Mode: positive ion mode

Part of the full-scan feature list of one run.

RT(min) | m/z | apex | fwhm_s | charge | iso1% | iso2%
4.16 | 527.998 | 1.1e1 | 3 | - | - | -
4.17 | 665.028 | 4.1e1 | 5 | - | - | -
4.17 | 303.129 | 2.3e1 | 4 | - | - | -
4.17 | 1153.159 | 2.1e1 | 4 | - | - | -
4.17 | 326.202 | 1.8e1 | 3 | - | - | -
4.17 | 1154.182 | 1.3e1 | 3 | - | - | -
4.18 | 659.052 | 1.9e1 | 4 | - | - | -
4.19 | 572.220 | 1.4e1 | 3 | - | - | -
4.22 | 177.050 | 4.5e1 | 4 | - | - | -
4.22 | 757.148 | 3.2e1 | 3 | - | - | -
4.22 | 708.013 | 1.5e1 | 5 | - | - | -
4.23 | 611.115 | 6.7e1 | 6 | - | - | -
4.23 | 186.960 | 2.6e1 | 6 | - | - | -
4.24 | 130.008 | 1.3e1 | 5 | - | - | -
4.25 | 236.636 | 1.5e1 | 4 | - | - | -
4.27 | 634.068 | 1.5e1 | 4 | - | - | -
4.28 | 648.526 | 2.5e1 | 4 | - | - | -
4.29 | 1211.184 | 5.8e1 | 3 | - | - | -
4.29 | 1213.181 | 5.0e1 | 3 | - | - | -
4.29 | 449.075 | 4.5e1 | 5 | - | - | -
4.29 | 619.081 | 4.2e1 | 3 | - | - | -
4.29 | 558.210 | 1.5e1 | 3 | - | - | -
4.29 | 646.035 | 1.2e1 | 3 | - | - | -
4.30 | 636.190 | 5.2e1 | 3 | - | - | -
4.30 | 633.070 | 4.6e1 | 4 | - | - | -
4.30 | 529.003 | 3.9e1 | 4 | - | - | -
4.30 | 1214.161 | 2.4e1 | 2 | - | - | -
4.30 | 1240.126 | 2.0e1 | 3 | - | - | -
4.30 | 614.080 | 1.3e1 | 3 | - | - | -
4.32 | 141.961 | 3.6e1 | 10 | - | - | -
4.33 | 158.003 | 3.4e1 | 6 | - | - | -
4.33 | 787.151 | 2.3e1 | 3 | - | - | -
4.33 | 151.037 | 1.3e1 | 3 | - | - | -
4.34 | 111.023 | 2.6e1 | 9 | - | - | -
4.34 | 612.125 | 2.3e1 | 4 | - | - | -
4.34 | 609.148 | 1.1e1 | 4 | - | - | -
4.35 | 130.970 | 4.9e1 | 36 | - | - | -
4.35 | 593.111 | 3.9e1 | 5 | - | - | -
4.35 | 128.955 | 3.6e1 | 22 | - | - | -
4.35 | 581.102 | 1.5e1 | 6 | - | - | -
4.35 | 741.146 | 5.5e1 | 3 | - | - | -
4.35 | 239.125 | 4.3e1 | 4 | - | - | -
4.36 | 611.114 | 6.1e1 | 3 | - | - | -
4.37 | 337.044 | 4.9e1 | 4 | - | - | -
4.38 | 518.173 | 4.2e1 | 4 | - | - | -
4.39 | 812.043 | 2.7e1 | 3 | - | - | -
4.40 | 1543.261 | 3.4e1 | 2 | - | - | -
4.40 | 772.155 | 2.4e1 | 4 | - | - | -
4.41 | 1381.231 | 3.3e1 | 3 | - | - | -
4.42 | 1304.131 | 4.3e1 | 2 | - | - | -
4.42 | 649.096 | 4.1e1 | 4 | - | - | -
4.42 | 648.107 | 3.6e1 | 4 | - | - | -
4.42 | 663.079 | 3.6e1 | 5 | - | - | -
4.43 | 219.095 | 7.4e1 | 3 | - | - | -
4.43 | 842.054 | 2.0e1 | 3 | - | - | -
4.43 | 676.036 | 1.8e1 | 3 | 1 | 70 | -
4.45 | 566.106 | 1.8e1 | 4 | - | - | -
4.45 | 102.016 | 1.4e1 | 11 | - | - | -
4.46 | 804.363 | 2.6e1 | 3 | - | - | -
4.46 | 155.030 | 1.7e1 | 4 | - | - | -
4.47 | 579.129 | 6.5e1 | 5 | - | - | -
4.47 | 114.974 | 1.4e1 | 5 | - | - | -
4.48 | 611.111 | 6.5e1 | 6 | - | - | -
4.48 | 113.967 | 5.7e1 | 27 | - | - | -
4.48 | 128.954 | 4.3e1 | 16 | - | - | -
4.49 | 737.027 | 6.4e1 | 4 | - | - | -
4.50 | 111.025 | 2.8e1 | 2 | - | - | -
4.50 | 235.171 | 1.7e1 | 10 | - | - | -
4.50 | 249.099 | 1.3e1 | 3 | - | - | -
4.50 | 112.015 | 1.2e1 | 6 | - | - | -
4.50 | 130.015 | 1.2e1 | 4 | - | - | -
4.52 | 374.210 | 4.1e1 | 3 | - | - | -
4.52 | 141.961 | 3.4e1 | 4 | 1 | 18 | -
4.52 | 115.966 | 1.3e1 | 11 | - | - | -
4.52 | 686.085 | 4.3e1 | 4 | - | - | -
4.52 | 716.079 | 3.1e1 | 3 | - | - | -
4.52 | 705.067 | 1.8e1 | 4 | - | - | -
4.53 | 682.076 | 5.4e1 | 3 | - | - | -
4.53 | 777.028 | 3.9e1 | 4 | - | - | -
4.54 | 581.119 | 2.0e1 | 4 | - | - | -
4.55 | 186.954 | 2.9e1 | 3 | - | - | -
4.56 | 102.019 | 1.6e1 | 5 | - | - | -
4.57 | 711.130 | 2.7e1 | 4 | - | - | -
4.57 | 594.123 | 1.9e1 | 3 | - | - | -
4.57 | 609.139 | 7.5e1 | 5 | - | - | -
4.57 | 578.114 | 2.0e1 | 4 | - | - | -
4.57 | 130.011 | 2.0e1 | 4 | - | - | -
4.58 | 111.988 | 1.4e1 | 3 | - | - | -
4.59 | 141.962 | 3.9e1 | 8 | - | - | -
4.59 | 302.191 | 3.7e1 | 4 | - | - | -
4.59 | 515.096 | 1.9e1 | 2 | - | - | -
4.59 | 182.974 | 1.4e1 | 2 | - | - | -
4.59 | 112.962 | 1.4e1 | 6 | - | - | -
4.62 | 356.208 | 4.5e1 | 3 | - | - | -
4.62 | 378.085 | 2.7e1 | 3 | - | - | -
4.63 | 374.115 | 1.3e1 | 4 | - | - | -
4.63 | 112.021 | 1.2e1 | 4 | - | - | -
4.64 | 369.099 | 2.9e1 | 2 | - | - | -
4.64 | 544.046 | 1.4e1 | 4 | - | - | -
4.65 | 137.061 | 6.0e1 | 3 | - | - | -
